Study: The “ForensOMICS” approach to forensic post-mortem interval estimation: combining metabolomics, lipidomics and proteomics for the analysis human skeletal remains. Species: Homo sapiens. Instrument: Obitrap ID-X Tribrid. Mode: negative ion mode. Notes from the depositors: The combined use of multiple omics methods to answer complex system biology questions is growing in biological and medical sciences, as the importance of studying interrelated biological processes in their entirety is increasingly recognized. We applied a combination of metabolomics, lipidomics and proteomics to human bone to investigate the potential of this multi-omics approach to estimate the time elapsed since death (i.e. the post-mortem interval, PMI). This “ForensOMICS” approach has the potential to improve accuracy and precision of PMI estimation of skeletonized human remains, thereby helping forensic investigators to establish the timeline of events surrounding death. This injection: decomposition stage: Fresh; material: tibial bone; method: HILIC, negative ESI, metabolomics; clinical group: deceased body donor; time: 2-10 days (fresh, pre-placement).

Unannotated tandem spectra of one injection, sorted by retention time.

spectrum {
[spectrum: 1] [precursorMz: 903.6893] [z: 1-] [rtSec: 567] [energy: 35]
# Peak m/z;Relative
253.8110;800
330.9392;740
373.6707;957
423.2948;811
446.1266;894
757.0900;999
}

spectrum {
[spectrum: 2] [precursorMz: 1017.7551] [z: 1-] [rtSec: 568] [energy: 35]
# Peak m/z;Relative
105.0206;165
112.9849;182
113.0576;210
115.9200;210
117.0883;174
141.8644;286
156.8931;246
224.1767;263
281.2466;999
404.0352;265
557.5174;302
573.6498;275
629.4356;313
705.1873;277
}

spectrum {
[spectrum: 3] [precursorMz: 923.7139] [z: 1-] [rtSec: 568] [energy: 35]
# Peak m/z;Relative
137.8562;368
182.0022;435
207.9667;419
253.2159;999
255.2312;649
336.3043;449
351.6932;489
727.4998;512
731.8712;561
743.6104;540
745.4017;721
745.6075;610
787.4451;667
877.6955;539
}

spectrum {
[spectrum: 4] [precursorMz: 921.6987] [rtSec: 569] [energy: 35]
# Peak m/z;Relative
94.9457;41
134.8696;61
181.1133;68
255.2301;112
362.3771;72
674.8613;82
741.6056;180
742.6054;386
743.6074;999
795.5600;101
875.7014;627
}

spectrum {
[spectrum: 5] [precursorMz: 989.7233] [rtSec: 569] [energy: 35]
# Peak m/z;Relative
107.0414;201
126.0899;269
145.1255;254
150.1909;291
184.1125;302
188.2418;311
213.0396;332
236.1335;288
255.2324;688
256.9637;347
281.2466;905
286.2942;346
384.7409;321
434.7810;331
537.8220;378
685.6359;374
781.6321;336
925.7120;465
943.7808;999
}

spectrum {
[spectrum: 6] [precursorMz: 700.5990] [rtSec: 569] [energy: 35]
# Peak m/z;Relative
93.8593;448
185.9608;386
367.4375;392
522.3437;715
607.1459;420
654.4431;999
}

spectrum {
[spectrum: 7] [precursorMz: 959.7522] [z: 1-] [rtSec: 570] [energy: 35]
# Peak m/z;Relative
126.8864;583
129.0580;601
258.7309;957
302.7156;869
322.3375;767
411.2812;891
546.8998;941
739.4681;882
928.7268;999
}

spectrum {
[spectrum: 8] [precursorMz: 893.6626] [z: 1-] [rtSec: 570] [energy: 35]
# Peak m/z;Relative
110.1478;556
120.1480;668
176.9686;822
185.7999;704
200.9024;751
441.1913;980
496.9171;973
696.7805;999
802.5290;890
}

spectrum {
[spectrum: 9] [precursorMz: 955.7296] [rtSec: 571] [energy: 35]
# Peak m/z;Relative
161.8892;41
314.8613;49
386.3324;57
443.8945;45
521.9230;52
672.9572;50
777.5416;356
802.5733;54
819.5828;181
891.6266;59
909.6462;999
}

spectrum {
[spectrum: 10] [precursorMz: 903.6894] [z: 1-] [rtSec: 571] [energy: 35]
# Peak m/z;Relative
106.9955;540
111.8639;641
134.0620;670
358.7570;878
514.5071;999
}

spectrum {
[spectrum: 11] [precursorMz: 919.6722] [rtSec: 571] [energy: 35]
# Peak m/z;Relative
741.6036;999
873.6992;345
}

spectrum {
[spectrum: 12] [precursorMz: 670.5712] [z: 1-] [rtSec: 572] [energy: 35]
# Peak m/z;Relative
95.9917;741
134.9247;797
157.9886;999
195.2020;782
203.9223;704
286.3466;879
601.8084;788
639.3363;783
646.7519;793
}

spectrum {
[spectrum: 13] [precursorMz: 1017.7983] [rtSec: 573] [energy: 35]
# Peak m/z;Relative
100.9329;126
104.1399;102
112.9849;140
138.8444;110
163.0489;115
281.2472;999
405.3201;147
607.9669;170
853.6471;250
953.7363;242
}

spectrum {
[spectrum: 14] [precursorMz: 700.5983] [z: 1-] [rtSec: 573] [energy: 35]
# Peak m/z;Relative
107.0850;557
110.0835;476
122.1532;569
147.8788;494
173.8555;493
304.9813;474
336.8441;500
481.0152;570
522.3430;703
654.4446;999
}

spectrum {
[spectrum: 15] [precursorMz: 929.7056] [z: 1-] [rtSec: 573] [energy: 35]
# Peak m/z;Relative
104.9143;457
124.9288;998
130.0800;744
147.1939;704
215.1707;752
251.1372;865
258.9547;877
293.2090;999
}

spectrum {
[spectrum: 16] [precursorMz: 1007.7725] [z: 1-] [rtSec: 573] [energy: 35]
# Peak m/z;Relative
106.9421;294
163.9403;394
194.1224;417
249.8204;427
267.2052;430
281.2474;999
}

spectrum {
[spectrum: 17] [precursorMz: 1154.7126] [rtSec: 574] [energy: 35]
# Peak m/z;Relative
128.0682;628
151.9920;635
194.1676;699
212.7524;682
240.8016;939
247.1896;817
513.4508;930
816.4767;862
828.1490;838
1108.0554;999
}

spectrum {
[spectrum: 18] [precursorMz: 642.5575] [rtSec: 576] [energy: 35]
# Peak m/z;Relative
118.8872;95
213.7651;91
463.2720;220
464.2733;748
505.3200;226
506.3209;682
596.3699;999
}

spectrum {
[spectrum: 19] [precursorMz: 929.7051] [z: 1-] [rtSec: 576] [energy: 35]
# Peak m/z;Relative
107.0156;495
112.9849;965
124.8579;453
127.1484;414
156.0115;514
223.2314;556
279.2305;999
281.2458;713
311.7223;649
327.8289;593
791.1140;674
912.1891;674
}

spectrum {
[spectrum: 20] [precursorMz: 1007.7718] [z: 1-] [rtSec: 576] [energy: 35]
# Peak m/z;Relative
108.0204;339
205.1722;376
228.7844;444
281.2477;999
346.9932;520
352.3471;508
376.4328;438
416.2746;495
434.9770;462
551.1096;500
680.4227;531
696.7775;477
761.5184;481
943.7893;520
}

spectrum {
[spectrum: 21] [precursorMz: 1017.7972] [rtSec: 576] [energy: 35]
# Peak m/z;Relative
103.0275;104
109.0849;120
109.0979;121
118.8487;123
130.8496;126
166.1165;150
174.0420;157
224.2275;192
241.1272;163
255.2321;208
281.2469;999
392.8404;185
794.8458;229
825.6542;281
853.6500;276
931.4809;227
}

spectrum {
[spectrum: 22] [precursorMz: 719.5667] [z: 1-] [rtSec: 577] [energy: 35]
# Peak m/z;Relative
99.0348;197
112.9856;474
124.9429;209
135.0341;207
159.8327;249
288.1970;284
306.2074;661
367.3537;212
436.4878;237
457.3493;249
457.5002;228
569.4539;208
578.6746;260
588.8951;253
598.0602;232
599.6105;214
628.5260;783
656.5582;265
674.5604;999
}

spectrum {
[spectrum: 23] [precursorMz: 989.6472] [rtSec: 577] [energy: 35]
# Peak m/z;Relative
117.9195;60
118.9658;91
120.1418;73
124.9086;72
133.8524;67
146.9603;539
174.9550;999
281.2474;185
333.7312;110
428.8373;111
533.1480;131
541.3300;133
723.7643;103
796.0735;91
825.6312;109
943.7861;360
}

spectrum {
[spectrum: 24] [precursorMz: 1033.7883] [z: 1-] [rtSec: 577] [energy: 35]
# Peak m/z;Relative
121.0800;716
127.1678;524
146.0611;619
164.0745;715
215.2114;658
317.1243;940
483.7697;855
542.7226;999
775.4031;821
777.9257;807
}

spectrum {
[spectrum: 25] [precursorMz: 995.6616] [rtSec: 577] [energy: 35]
# Peak m/z;Relative
112.9848;933
124.9379;126
135.0384;95
136.8851;111
141.8768;106
151.0389;116
156.8548;115
180.9723;233
202.0832;131
219.7803;136
223.2245;126
254.7560;130
255.2308;146
281.2468;594
283.2637;153
316.8246;155
374.2948;130
463.0345;141
507.7228;165
731.2687;139
764.9319;170
799.6676;999
}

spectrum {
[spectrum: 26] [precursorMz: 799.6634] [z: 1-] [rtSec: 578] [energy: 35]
# Peak m/z;Relative
112.9852;291
120.1393;266
135.9478;287
140.0361;315
168.0416;447
169.8755;423
183.0306;350
217.1344;395
223.9441;374
331.3493;417
621.4069;602
753.4999;640
780.8019;454
799.6690;999
}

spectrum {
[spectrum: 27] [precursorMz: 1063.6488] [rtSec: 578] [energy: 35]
# Peak m/z;Relative
107.8567;159
112.9849;999
122.8967;226
188.8755;241
206.8711;210
212.9866;232
282.1533;260
289.8624;248
342.4187;273
417.2572;281
452.4007;267
473.6738;252
646.7537;267
}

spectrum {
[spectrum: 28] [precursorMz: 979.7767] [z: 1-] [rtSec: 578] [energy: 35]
# Peak m/z;Relative
113.9680;101
116.0835;102
118.9908;118
124.9093;120
134.8316;128
153.0369;141
197.1149;139
233.0727;155
244.1016;165
251.9036;151
281.2467;262
375.7637;149
392.6759;176
411.1211;160
596.3763;176
933.6684;999
}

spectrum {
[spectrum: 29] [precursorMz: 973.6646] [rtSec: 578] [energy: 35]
# Peak m/z;Relative
102.0248;61
130.9831;118
158.9777;193
206.9052;124
247.8420;106
255.2309;121
281.2474;247
293.6858;111
373.1692;116
688.4881;127
766.0787;141
777.5485;392
783.9005;122
794.5541;199
795.5610;999
909.6364;168
927.7234;214
}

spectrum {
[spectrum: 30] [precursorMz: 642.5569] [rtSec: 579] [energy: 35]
# Peak m/z;Relative
77.8827;96
106.9429;100
147.9206;94
179.1598;106
305.0529;93
386.3834;112
453.1608;98
463.2712;301
464.2742;702
505.3210;180
506.3197;725
596.3704;999
}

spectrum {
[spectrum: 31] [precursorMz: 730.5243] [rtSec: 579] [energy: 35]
# Peak m/z;Relative
261.1320;93
357.2278;41
375.2401;95
447.2784;67
462.2877;701
480.2985;56
552.3382;692
554.3172;63
558.4125;411
594.3854;642
684.4354;999
730.5301;272
}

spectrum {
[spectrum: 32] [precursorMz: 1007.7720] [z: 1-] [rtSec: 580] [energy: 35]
# Peak m/z;Relative
106.9282;426
122.0822;548
163.0668;653
191.9962;828
281.2484;993
283.9859;769
335.8056;746
375.7527;781
430.0268;767
667.3204;720
670.2411;999
853.6375;860
950.8670;904
}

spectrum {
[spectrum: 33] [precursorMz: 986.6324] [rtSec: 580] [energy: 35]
# Peak m/z;Relative
101.0820;509
117.8574;606
175.8129;590
229.8086;868
278.3317;762
279.1709;875
287.6863;913
613.3617;906
890.0790;999
940.0598;937
}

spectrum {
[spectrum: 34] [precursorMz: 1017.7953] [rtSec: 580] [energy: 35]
# Peak m/z;Relative
131.8439;191
161.0387;206
185.9834;308
204.1820;229
210.1482;253
225.7562;255
244.0688;231
255.2311;481
281.2469;999
339.6563;244
490.2178;258
520.3448;254
609.0397;292
702.5836;335
796.1707;275
825.6595;417
853.6537;560
}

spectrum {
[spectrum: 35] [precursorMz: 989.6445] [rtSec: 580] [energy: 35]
# Peak m/z;Relative
116.9649;47
118.9655;88
127.8905;44
146.9602;352
174.9550;999
179.1519;58
219.1514;61
234.9133;57
250.8845;59
252.9492;56
265.7455;71
281.2469;68
284.0945;63
286.0243;64
354.6768;60
441.1595;66
787.2615;80
943.7869;259
}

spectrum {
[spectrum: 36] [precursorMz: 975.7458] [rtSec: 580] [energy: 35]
# Peak m/z;Relative
97.9229;230
107.0833;250
108.0316;269
114.1323;280
114.8411;264
124.9075;359
126.1286;332
158.9431;417
162.9032;428
168.9772;376
169.2146;359
281.2469;996
298.1932;461
299.3197;517
350.7247;411
359.1371;421
417.4509;477
575.5130;483
590.0688;497
593.0611;560
797.5598;999
}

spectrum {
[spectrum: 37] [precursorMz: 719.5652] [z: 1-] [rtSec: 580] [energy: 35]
# Peak m/z;Relative
112.9854;170
342.2898;192
426.2794;195
564.4106;182
580.7524;216
612.5958;179
628.5251;671
674.5660;999
703.6092;190
710.4679;237
}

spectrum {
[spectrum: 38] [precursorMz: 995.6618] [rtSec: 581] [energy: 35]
# Peak m/z;Relative
100.0236;105
112.9849;985
143.9350;126
180.9718;213
199.1360;141
210.9892;147
215.9195;158
239.2681;154
281.2471;565
283.2622;407
625.1779;190
709.1429;188
799.6666;999
}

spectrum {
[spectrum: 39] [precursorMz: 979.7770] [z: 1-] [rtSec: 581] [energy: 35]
# Peak m/z;Relative
107.1029;78
137.9902;72
155.9113;78
197.1848;76
208.8309;83
242.1797;87
281.2471;231
394.4045;99
504.5533;96
801.5701;135
876.3802;109
933.6681;999
963.8894;148
}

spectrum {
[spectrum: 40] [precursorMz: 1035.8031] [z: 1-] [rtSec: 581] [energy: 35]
# Peak m/z;Relative
118.1339;627
124.8954;618
157.0388;584
175.0853;759
237.2738;844
327.3440;967
466.5334;895
716.2934;999
}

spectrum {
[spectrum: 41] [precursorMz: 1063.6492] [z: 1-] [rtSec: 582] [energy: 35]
# Peak m/z;Relative
112.9849;999
123.9374;240
150.0914;276
210.9076;342
227.7487;405
285.0481;328
287.9876;347
300.7726;352
338.8641;353
396.2776;350
649.7647;346
774.8676;401
}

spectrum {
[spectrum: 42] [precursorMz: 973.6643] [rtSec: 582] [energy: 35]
# Peak m/z;Relative
115.1418;109
116.9892;150
158.9773;234
244.7459;164
281.2464;351
415.9803;188
548.2969;179
662.7719;189
673.3882;195
777.5514;470
794.5599;328
795.5596;999
909.6346;269
927.7289;296
}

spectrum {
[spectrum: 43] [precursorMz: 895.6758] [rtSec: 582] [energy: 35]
# Peak m/z;Relative
123.0528;169
134.9600;130
220.1547;167
240.7555;176
293.1688;186
526.6673;183
543.9813;186
548.7251;201
614.4822;182
629.2853;230
849.5712;999
}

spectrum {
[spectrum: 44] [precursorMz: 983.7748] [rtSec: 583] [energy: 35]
# Peak m/z;Relative
122.1028;503
127.8736;419
130.9521;506
141.8325;466
186.8726;550
187.0370;654
269.8051;801
304.8581;647
580.4383;719
707.8593;755
831.9026;926
919.7502;756
937.6679;999
}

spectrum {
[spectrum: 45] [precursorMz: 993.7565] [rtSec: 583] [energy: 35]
# Peak m/z;Relative
112.9847;148
195.9916;209
220.2802;226
239.2647;245
281.2469;999
283.2622;322
307.1891;210
417.1587;232
549.7008;210
815.2363;208
}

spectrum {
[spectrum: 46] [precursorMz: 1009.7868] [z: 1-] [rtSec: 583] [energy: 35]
# Peak m/z;Relative
99.0295;226
107.1056;374
155.9050;364
255.2317;855
281.2462;999
326.7129;425
392.7315;475
493.8979;475
590.0697;514
945.5979;522
}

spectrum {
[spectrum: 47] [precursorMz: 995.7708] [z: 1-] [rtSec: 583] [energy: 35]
# Peak m/z;Relative
112.9849;909
121.9875;205
142.9296;239
192.9757;288
208.7913;254
221.0273;231
281.2469;999
283.2622;711
293.3540;260
799.6693;850
}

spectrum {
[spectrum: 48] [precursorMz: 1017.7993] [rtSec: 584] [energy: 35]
# Peak m/z;Relative
112.1274;109
165.8377;130
182.0245;116
205.9059;161
210.8792;136
220.2128;135
255.2315;260
281.2470;999
283.2632;179
292.0023;143
328.3009;160
424.7816;150
848.5711;179
909.4002;156
}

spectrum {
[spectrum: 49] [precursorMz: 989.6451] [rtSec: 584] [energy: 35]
# Peak m/z;Relative
146.9602;330
174.9548;999
225.7369;313
281.2460;331
349.3086;319
558.2701;305
798.8145;337
943.7793;936
}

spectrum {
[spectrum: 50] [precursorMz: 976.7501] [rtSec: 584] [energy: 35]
# Peak m/z;Relative
106.9353;294
114.0224;332
118.0577;301
144.0671;406
156.8498;396
193.8889;436
214.9013;453
281.2477;999
341.6723;492
426.4592;496
770.8299;615
}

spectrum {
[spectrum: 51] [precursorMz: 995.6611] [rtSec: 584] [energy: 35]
# Peak m/z;Relative
104.0253;255
111.9589;280
112.9848;380
118.9246;315
124.8616;325
153.0468;338
178.8583;389
184.0920;359
246.0657;473
281.2470;999
387.2625;456
564.8040;489
696.0059;424
781.5737;456
801.0506;462
}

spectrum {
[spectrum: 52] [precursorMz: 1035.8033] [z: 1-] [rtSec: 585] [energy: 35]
# Peak m/z;Relative
107.0351;360
112.9847;558
124.8480;524
127.0364;408
136.9997;328
183.8026;455
281.2469;999
493.5874;501
499.1043;494
591.9886;459
805.6271;493
}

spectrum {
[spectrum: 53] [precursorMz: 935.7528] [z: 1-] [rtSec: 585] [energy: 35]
# Peak m/z;Relative
99.9111;501
122.0292;566
122.1314;637
134.0137;642
239.1831;943
273.9783;833
285.0511;831
904.2716;999
}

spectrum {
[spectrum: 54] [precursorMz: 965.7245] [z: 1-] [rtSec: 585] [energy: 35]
# Peak m/z;Relative
102.1045;248
114.9971;187
122.9376;195
128.0817;230
161.9543;241
164.8568;232
172.9434;223
229.7722;306
255.2319;521
281.2471;999
424.6717;349
569.3823;304
825.0603;300
}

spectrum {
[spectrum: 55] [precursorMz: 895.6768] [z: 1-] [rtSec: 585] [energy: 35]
# Peak m/z;Relative
103.0065;129
107.0281;123
141.8200;142
173.1646;157
209.0484;195
277.1015;198
355.6724;204
467.3941;202
849.5740;999
}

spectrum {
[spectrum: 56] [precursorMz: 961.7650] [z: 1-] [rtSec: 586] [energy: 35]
# Peak m/z;Relative
99.0161;404
115.0627;521
137.8269;672
142.1354;746
179.9251;632
219.0137;736
236.2430;742
296.8556;969
373.7419;878
389.2695;835
400.7715;760
445.4483;933
484.6950;818
486.1422;929
516.5253;960
690.5558;999
773.4128;920
}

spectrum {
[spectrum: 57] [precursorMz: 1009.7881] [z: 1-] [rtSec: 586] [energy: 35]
# Peak m/z;Relative
107.1003;173
107.1040;229
121.9395;171
124.9218;158
129.9846;191
142.9015;160
154.0992;249
197.1534;233
232.0545;225
252.9505;259
255.2315;404
281.2469;999
341.0962;208
350.2883;264
366.8293;211
474.8815;265
547.5270;233
656.3303;248
755.3843;240
761.4061;237
820.9187;272
904.6321;279
}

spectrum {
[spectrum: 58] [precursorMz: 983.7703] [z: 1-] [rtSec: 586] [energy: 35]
# Peak m/z;Relative
100.0107;311
335.2452;589
452.1139;605
475.4939;503
487.4682;530
518.6924;505
584.4437;539
588.5991;530
856.7723;686
937.6674;999
}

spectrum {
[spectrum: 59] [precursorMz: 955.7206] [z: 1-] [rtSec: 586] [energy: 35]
# Peak m/z;Relative
761.5017;40
777.5422;274
819.5814;235
909.6453;999
}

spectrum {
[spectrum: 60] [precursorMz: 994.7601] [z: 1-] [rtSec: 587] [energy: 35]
# Peak m/z;Relative
107.0234;273
110.1154;224
128.8739;219
164.9687;306
281.2470;999
283.2630;706
283.9487;326
284.2661;419
326.1509;362
460.3875;319
674.0170;325
890.5878;354
}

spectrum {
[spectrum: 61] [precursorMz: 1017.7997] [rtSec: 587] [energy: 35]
# Peak m/z;Relative
102.0605;162
112.9848;195
114.0224;182
116.1293;164
120.9938;180
124.8486;255
127.0459;204
128.9933;215
132.8515;197
281.2470;999
283.2635;456
370.1992;293
657.0970;299
953.7308;332
}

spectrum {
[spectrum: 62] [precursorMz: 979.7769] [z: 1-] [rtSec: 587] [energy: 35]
# Peak m/z;Relative
187.2199;71
206.8033;92
220.9864;80
355.2657;103
428.4236;106
807.8755;124
934.6684;999
}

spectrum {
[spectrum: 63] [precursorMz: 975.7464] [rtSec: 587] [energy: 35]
# Peak m/z;Relative
107.0435;152
154.8710;220
193.9682;273
196.2059;241
199.1900;243
214.9000;217
281.2469;999
283.2635;244
333.3210;242
486.5575;286
496.5258;280
}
